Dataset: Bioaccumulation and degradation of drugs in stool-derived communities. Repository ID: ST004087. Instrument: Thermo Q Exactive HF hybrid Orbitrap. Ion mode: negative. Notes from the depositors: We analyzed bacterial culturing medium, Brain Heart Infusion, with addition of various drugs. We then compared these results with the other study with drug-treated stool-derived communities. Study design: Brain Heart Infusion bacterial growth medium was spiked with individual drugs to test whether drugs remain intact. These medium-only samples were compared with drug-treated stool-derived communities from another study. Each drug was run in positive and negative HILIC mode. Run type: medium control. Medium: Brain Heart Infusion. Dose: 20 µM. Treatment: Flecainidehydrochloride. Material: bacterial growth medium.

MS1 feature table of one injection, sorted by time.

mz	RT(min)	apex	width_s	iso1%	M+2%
406.118	2.29	1.3e6	2	-	-
238.004	2.29	1.1e6	2	-	-
316.140	2.29	8.5e5	2	-	-
184.072	2.29	8.0e5	4	-	-
344.135	2.29	7.6e5	2	-	-
241.038	2.29	6.7e5	2	-	-
490.079	2.29	6.7e5	2	-	-
360.977	2.29	5.5e5	2	-	-
379.162	2.29	4.5e5	2	-	-
208.114	2.29	4.3e5	2	-	-
210.077	2.29	4.0e5	2	-	-
116.050	2.29	3.9e5	2	-	-
165.068	2.29	3.9e5	2	-	-
249.088	2.29	3.8e5	2	-	-
240.001	2.29	3.6e5	2	-	-
303.167	2.29	3.6e5	3	-	-
574.040	2.29	3.5e5	2	-	-
236.104	2.29	3.3e5	2	-	-
325.000	2.29	2.8e5	2	-	-
405.927	2.29	2.7e5	2	-	-
321.966	2.29	2.5e5	2	-	-
164.663	2.29	2.3e5	2	-	-
163.482	2.29	2.2e5	2	-	-
454.967	2.30	5.4e5	2	-	-
551.320	2.30	5.3e5	5	31	-
535.030	2.30	4.9e5	2	-	-
292.075	2.30	2.6e5	2	-	-
551.153	2.30	2.4e5	2	-	-
62.009	2.30	2.3e5	2	-	-
62.008	2.30	2.2e5	2	-	-
144.045	2.30	1.8e5	6	-	-
543.190	2.30	1.7e5	2	-	-
312.193	2.30	1.6e5	2	-	-
291.146	2.30	1.6e6	3	12	-
417.226	2.30	1.3e6	2	26	-
499.918	2.30	6.7e5	2	-	-
242.078	2.30	5.3e5	3	-	-
131.090	2.30	4.5e5	1	-	-
583.879	2.30	4.1e5	2	-	-
257.162	2.30	3.8e5	2	-	-
288.084	2.30	3.7e5	3	-	-
238.131	2.30	3.1e5	2	-	-
196.072	2.30	2.6e5	4	-	-
501.916	2.30	2.4e5	2	-	-
667.841	2.30	2.4e5	2	-	-
342.178	2.30	2.3e5	2	-	-
384.154	2.30	1.7e5	3	-	-
375.108	2.30	1.5e5	2	-	-
397.246	2.31	7.5e5	5	23	-
431.230	2.31	6.2e5	3	20	-
337.152	2.31	4.0e5	2	-	-
410.170	2.31	4.0e5	3	-	-
333.122	2.31	3.2e5	1	-	-
214.919	2.31	3.2e5	2	-	-
300.135	2.31	2.5e5	3	-	-
288.851	2.31	2.3e5	4	-	-
233.155	2.31	1.9e5	6	-	-
392.194	2.31	1.3e5	2	-	-
464.805	2.32	1.3e6	3	-	-
291.099	2.32	1.1e6	2	15	-
363.179	2.32	1.1e6	3	21	-
381.972	2.32	8.9e5	2	-	-
247.112	2.32	8.2e5	3	-	-
298.010	2.32	7.4e5	2	-	-
425.205	2.32	6.6e5	3	22	-
465.933	2.32	6.2e5	2	-	-
409.184	2.32	6.2e5	3	15	-
632.728	2.32	5.3e5	2	-	-
466.803	2.32	5.2e5	3	-	-
383.242	2.32	5.0e5	1	-	-
286.854	2.32	3.8e5	5	-	-
634.727	2.32	3.0e5	2	-	-
153.032	2.32	2.3e5	3	-	-
245.093	2.32	2.2e5	2	-	-
279.084	2.32	2.1e5	2	-	-
372.813	2.32	2.0e5	4	-	-
383.970	2.32	1.8e5	2	-	-
454.777	2.32	1.7e5	3	-	-
282.156	2.32	1.6e5	2	-	-
467.931	2.32	1.5e5	2	-	-
262.128	2.32	1.5e5	4	-	-
211.082	2.32	1.5e5	4	-	-
299.138	2.33	1.2e6	2	-	-
548.767	2.33	8.7e5	3	-	-
197.066	2.33	7.3e5	4	-	-
550.765	2.33	4.4e5	3	-	-
549.895	2.33	3.7e5	2	-	-
716.690	2.33	2.6e5	2	-	-
633.857	2.33	2.6e5	2	-	-
345.086	2.33	2.0e5	3	-	-
718.688	2.33	1.8e5	2	-	-
538.738	2.33	1.6e5	3	-	-
551.894	2.33	1.6e5	2	-	-
717.818	2.33	1.4e5	2	-	-
151.060	2.33	1.6e6	5	7	-
200.067	2.33	5.8e5	2	-	-
224.115	2.33	4.0e5	2	-	-
170.056	2.33	3.5e5	3	-	-
370.815	2.33	2.9e5	4	-	-
176.092	2.33	2.3e5	3	-	-
439.220	2.33	1.9e5	3	-	-
310.151	2.34	7.9e5	2	12	-
119.034	2.34	7.6e5	7	-	-
243.062	2.34	6.6e5	3	-	-
429.218	2.34	4.4e5	4	21	-
468.148	2.34	3.1e5	3	-	-
196.947	2.34	2.1e5	5	-	-
243.171	2.34	1.3e5	7	-	-
318.158	2.35	1.0e6	2	-	-
311.102	2.35	9.7e5	3	13	9
332.165	2.35	5.3e5	3	12	-
364.163	2.35	3.5e5	2	-	-
141.066	2.35	1.5e5	2	-	-
498.203	2.35	1.4e5	2	-	-
312.095	2.35	1.3e5	7	-	-
333.178	2.35	4.9e5	2	-	-
287.173	2.35	3.8e5	2	-	-
228.088	2.35	1.5e5	2	-	-
293.151	2.36	7.9e5	4	-	-
185.045	2.36	4.8e5	2	-	-
237.099	2.36	2.8e5	2	-	-
147.066	2.36	2.4e5	6	-	-
360.131	2.37	9.2e5	2	-	-
357.215	2.37	7.5e5	3	15	-
560.276	2.37	6.9e5	2	-	-
362.176	2.37	4.3e5	2	-	-
210.125	2.37	4.3e5	2	-	-
194.012	2.37	2.9e5	2	-	-
263.117	2.37	2.7e5	2	-	-
455.288	2.37	2.6e5	2	-	-
228.137	2.37	2.5e5	2	-	-
136.076	2.37	2.3e5	2	-	-
389.194	2.37	2.3e5	3	-	-
260.071	2.37	2.2e5	3	-	-
279.099	2.37	2.1e5	2	-	-
232.119	2.37	2.1e5	2	-	-
477.283	2.37	1.9e5	2	-	-
346.162	2.37	1.8e5	3	-	-
184.061	2.37	1.8e5	2	-	-
218.103	2.37	1.8e5	2	-	-
323.149	2.37	1.7e5	2	-	-
461.241	2.37	1.7e5	3	-	-
629.331	2.37	1.6e5	2	-	-
123.056	2.37	1.5e5	2	-	-
380.196	2.37	1.5e5	3	-	-
586.337	2.37	1.4e5	2	-	-
428.251	2.37	1.3e5	3	-	-
113.024	2.38	1.3e6	3	6	-
527.248	2.38	1.2e6	2	30	-
71.013	2.38	8.8e5	4	-	-
143.034	2.38	8.1e5	3	-	-
256.059	2.38	8.0e5	2	-	-
101.024	2.38	7.6e5	3	-	-
229.083	2.38	6.7e5	3	-	-
364.188	2.38	6.5e5	2	15	-
336.170	2.38	6.0e5	2	-	-
265.989	2.38	5.8e5	2	-	-
210.088	2.38	5.7e5	2	-	-
401.241	2.38	5.6e5	2	-	-
480.257	2.38	5.4e5	3	19	-
61.987	2.38	5.3e5	2	-	-
201.088	2.38	5.1e5	2	-	-
448.231	2.38	5.1e5	2	26	-
348.160	2.38	5.0e5	3	18	-
406.105	2.38	5.0e5	2	-	-
360.099	2.38	4.6e5	2	-	-
491.194	2.38	4.3e5	3	-	-
377.193	2.38	4.1e5	3	-	-
356.139	2.38	3.7e5	2	-	-
284.071	2.38	3.6e5	2	-	-
334.178	2.38	3.5e5	2	-	-
172.061	2.38	3.5e5	2	-	-
131.034	2.38	3.4e5	4	-	-
272.125	2.38	3.2e5	3	-	-
94.994	2.38	2.7e5	3	-	-
454.267	2.38	2.4e5	2	-	-
361.107	2.38	2.3e5	4	-	-
206.057	2.38	2.2e5	3	-	-
399.189	2.38	2.1e5	2	-	-
317.021	2.38	2.1e5	2	-	-
385.246	2.38	2.1e5	2	-	-
424.122	2.38	1.8e5	3	-	-
289.141	2.38	1.8e5	2	-	-
338.167	2.38	1.8e5	2	-	-
362.136	2.38	1.7e5	2	-	-
267.986	2.38	1.6e5	2	-	-
390.152	2.38	1.5e5	2	-	-
415.256	2.38	1.5e5	3	-	-
94.980	2.38	1.5e5	3	-	-
687.421	2.38	1.5e5	3	-	-
275.010	2.38	1.4e5	3	-	-
85.029	2.38	1.3e5	4	-	-
284.125	2.38	1.6e6	2	16	-
266.088	2.38	9.5e5	2	-	-
254.067	2.38	7.7e5	2	18	-
189.040	2.38	6.1e5	3	-	-
366.046	2.38	5.0e5	2	-	-
350.172	2.38	4.2e5	2	-	-
275.089	2.38	4.0e5	2	-	-
220.082	2.38	3.7e5	2	-	-
354.126	2.38	3.6e5	2	-	-
371.230	2.38	3.4e5	3	-	-
537.305	2.38	3.0e5	3	-	-
258.057	2.38	3.0e5	2	-	-
235.072	2.38	2.7e5	2	-	-
352.165	2.38	2.6e5	2	-	-
242.052	2.38	2.6e5	2	-	-
149.045	2.38	2.5e5	3	-	-
240.099	2.38	2.5e5	2	-	-
311.108	2.38	2.4e5	2	-	-
174.077	2.38	2.1e5	3	-	-
389.182	2.38	2.0e5	2	-	-
286.141	2.38	1.9e5	3	-	-
245.097	2.38	1.7e5	3	-	-
74.024	2.38	1.7e5	3	-	-
356.124	2.38	1.5e5	2	-	-
429.272	2.38	1.4e5	3	-	-
243.146	2.38	1.4e5	3	-	-
134.864	2.38	1.3e5	7	-	-
174.040	2.39	1.1e6	2	-	-
296.099	2.39	9.4e5	2	9	-
551.284	2.39	8.5e5	2	27	-
279.135	2.39	8.5e5	3	-	-
545.283	2.39	7.2e5	3	22	-
364.128	2.39	6.2e5	3	14	30
201.124	2.39	6.2e5	2	-	-
283.069	2.39	4.1e5	2	-	-
313.114	2.39	3.5e5	7	-	-
324.193	2.39	3.4e5	3	-	-
501.305	2.39	3.2e5	2	-	-
119.059	2.39	2.8e5	1	-	-
395.168	2.39	2.8e5	2	-	-
231.099	2.39	2.4e5	3	-	-
427.256	2.39	2.4e5	3	-	-
615.315	2.39	2.1e5	2	-	-
159.029	2.39	1.7e5	3	-	-
277.071	2.39	1.4e5	2	-	-
336.153	2.39	1.4e5	2	-	-
427.176	2.40	1.5e6	3	19	-
188.056	2.40	9.7e5	6	9	-
356.183	2.40	8.2e5	3	15	-
399.164	2.40	5.6e5	2	-	-
393.200	2.40	5.6e5	2	-	-
202.072	2.40	5.0e5	4	-	-
819.427	2.40	5.0e5	3	46	-
273.089	2.40	4.8e5	2	-	-
119.010	2.40	4.8e5	3	-	-
241.094	2.40	4.8e5	4	-	-
387.150	2.40	4.2e5	2	21	-
453.236	2.40	3.7e5	2	-	-
298.177	2.40	2.6e5	5	-	-
521.277	2.40	2.3e5	2	-	-
445.170	2.40	1.7e5	2	-	-
440.252	2.40	1.6e5	6	-	-
534.297	2.40	4.3e5	2	-	-
367.154	2.40	2.6e5	2	-	-
514.325	2.40	2.6e5	3	-	-
137.986	2.40	2.3e5	4	-	-
264.055	2.40	1.9e5	4	-	-
525.305	2.40	1.7e5	2	-	-
152.048	2.40	1.4e5	2	-	-
226.131	2.41	6.6e5	3	-	-
272.137	2.41	1.7e5	2	-	-
420.236	2.41	1.6e5	3	-	-
253.119	2.41	1.6e5	2	-	-
242.187	2.41	1.3e5	2	-	-
406.220	2.42	1.6e6	2	15	-
400.170	2.42	1.4e6	2	14	-
573.362	2.42	1.2e6	2	29	-
502.325	2.42	9.1e5	2	-	-
190.928	2.42	5.8e5	8	-	-
417.199	2.42	4.2e5	2	-	-
157.061	2.42	3.8e5	3	-	-
146.938	2.42	3.7e5	7	-	-
335.183	2.42	3.5e5	2	-	-
431.288	2.42	3.1e5	2	-	-
329.133	2.42	2.2e5	2	-	-
71.544	2.42	1.5e5	3	-	-
100.003	2.42	1.4e5	4	-	-
310.078	2.43	1.0e6	2	13	-
728.346	2.43	9.8e5	2	44	-
219.044	2.43	7.9e5	3	-	-
633.326	2.43	4.9e5	4	33	-
349.173	2.43	3.3e5	2	-	-
447.246	2.43	2.9e5	2	-	-
368.120	2.43	2.2e5	4	-	-
337.126	2.43	2.0e5	3	-	-
374.087	2.43	2.0e5	2	-	-
251.117	2.43	1.7e5	1	-	-
71.545	2.43	1.4e5	3	-	-
387.225	2.43	1.0e6	2	14	-
146.045	2.43	8.9e5	2	-	-
370.136	2.43	3.3e5	3	-	-
241.083	2.43	3.3e5	3	-	-
399.108	2.43	2.5e5	2	-	-
326.109	2.43	2.3e5	2	-	-
126.055	2.43	1.8e5	2	-	-
369.214	2.43	1.7e5	3	-	-
421.147	2.43	1.4e5	3	-	-
373.173	2.43	1.4e5	3	-	-
293.974	2.44	9.5e5	3	-	-
61.987	2.44	8.3e5	2	-	-
301.141	2.44	8.1e5	2	10	-
355.163	2.44	7.8e5	2	15	-
448.230	2.44	7.6e5	2	20	-
397.020	2.44	4.8e5	2	-	-
98.024	2.44	4.5e5	3	-	-
274.120	2.44	4.4e5	2	-	-
193.073	2.44	4.1e5	2	-	-
369.178	2.44	3.8e5	5	-	-
273.088	2.44	3.7e5	2	-	-
516.250	2.44	3.6e5	2	19	-
343.199	2.44	3.4e5	5	-	-
201.051	2.44	3.3e5	5	-	-
513.304	2.44	3.2e5	2	-	-
201.088	2.44	3.0e5	4	-	-
371.230	2.44	2.6e5	4	-	-
237.099	2.44	2.5e5	2	-	-
272.125	2.44	2.5e5	3	-	-
243.099	2.44	2.2e5	2	-	-
273.109	2.44	2.1e5	3	-	-
413.241	2.44	2.1e5	2	-	-
283.945	2.44	1.9e5	2	-	-
836.433	2.44	1.9e5	2	-	-
492.257	2.44	1.9e5	2	-	-
132.867	2.44	1.8e5	8	-	-
484.278	2.44	1.8e5	2	-	-
284.045	2.44	1.8e5	4	-	-
185.093	2.44	1.7e5	4	-	-
356.066	2.44	1.5e5	4	-	-
176.997	2.44	1.4e5	5	-	-
259.049	2.45	1.3e6	2	-	-
287.125	2.45	1.3e6	2	12	-
242.052	2.45	1.0e6	4	-	-
68.995	2.45	9.3e5	9	-	-
302.136	2.45	7.4e5	2	-	-
277.119	2.45	6.4e5	3	21	-
78.985	2.45	6.3e5	2	-	-
304.134	2.45	4.4e5	2	-	-
176.002	2.45	4.0e5	3	-	-
191.019	2.45	3.8e5	3	-	-
351.060	2.45	3.8e5	2	-	-
335.073	2.45	3.4e5	2	-	-
294.083	2.45	3.3e5	2	-	-
367.105	2.45	3.1e5	3	-	-
471.283	2.45	2.7e5	2	-	-
218.067	2.45	2.5e5	3	-	-
158.045	2.45	2.4e5	4	-	-
157.025	2.45	2.2e5	2	-	-
345.130	2.45	2.1e5	3	-	-
287.968	2.45	2.0e5	2	-	-
793.411	2.45	1.8e5	2	-	-
391.139	2.45	1.6e5	2	-	-
457.182	2.45	1.6e5	2	-	-
334.977	2.45	1.5e5	2	-	-
419.207	2.45	1.5e5	2	-	-
469.230	2.45	1.5e5	2	-	-
245.114	2.45	1.5e5	3	-	-
255.099	2.45	1.4e5	3	-	-
162.048	2.45	1.4e5	5	-	-
431.251	2.45	1.3e5	4	-	-
187.072	2.45	1.2e6	2	-	-
231.098	2.45	1.0e6	2	-	-
116.928	2.45	1.0e6	2	-	-
445.183	2.45	7.2e5	2	23	-
257.114	2.45	4.2e5	3	-	-
156.093	2.45	3.4e5	2	-	-
219.077	2.45	3.2e5	3	-	-
243.062	2.45	2.9e5	2	-	-
429.199	2.45	2.7e5	2	-	-
617.277	2.45	2.6e5	2	-	-
409.246	2.45	2.3e5	4	24	-
274.093	2.45	2.3e5	3	-	-
442.267	2.45	2.2e5	2	-	-
301.177	2.45	1.9e5	3	-	-
246.062	2.45	1.9e5	3	-	-
175.024	2.45	1.9e5	3	-	-
249.019	2.45	1.6e5	3	-	-
387.060	2.45	1.6e5	3	-	-
267.010	2.45	1.4e5	6	-	-
233.936	2.45	1.3e5	2	-	-
756.395	2.46	7.3e5	3	43	-
366.180	2.46	6.5e5	3	18	29
510.267	2.46	6.0e5	3	26	-
272.162	2.46	4.1e5	3	-	-
459.199	2.46	1.9e5	3	-	-
367.136	2.46	1.7e5	2	-	-
142.050	2.47	1.3e6	3	-	-
187.941	2.47	8.4e5	3	-	-
322.114	2.47	7.7e5	2	-	-
316.115	2.47	1.8e5	3	-	-
272.024	2.47	1.7e5	2	-	-
323.101	2.47	1.7e5	2	-	-
305.081	2.48	1.0e6	1	-	-
365.120	2.48	9.9e5	2	-	-
100.933	2.48	8.6e5	2	-	-
409.147	2.48	8.3e5	2	-	-
279.135	2.48	6.8e5	3	22	-
245.096	2.48	5.1e5	3	-	-
177.040	2.48	5.0e5	2	-	-
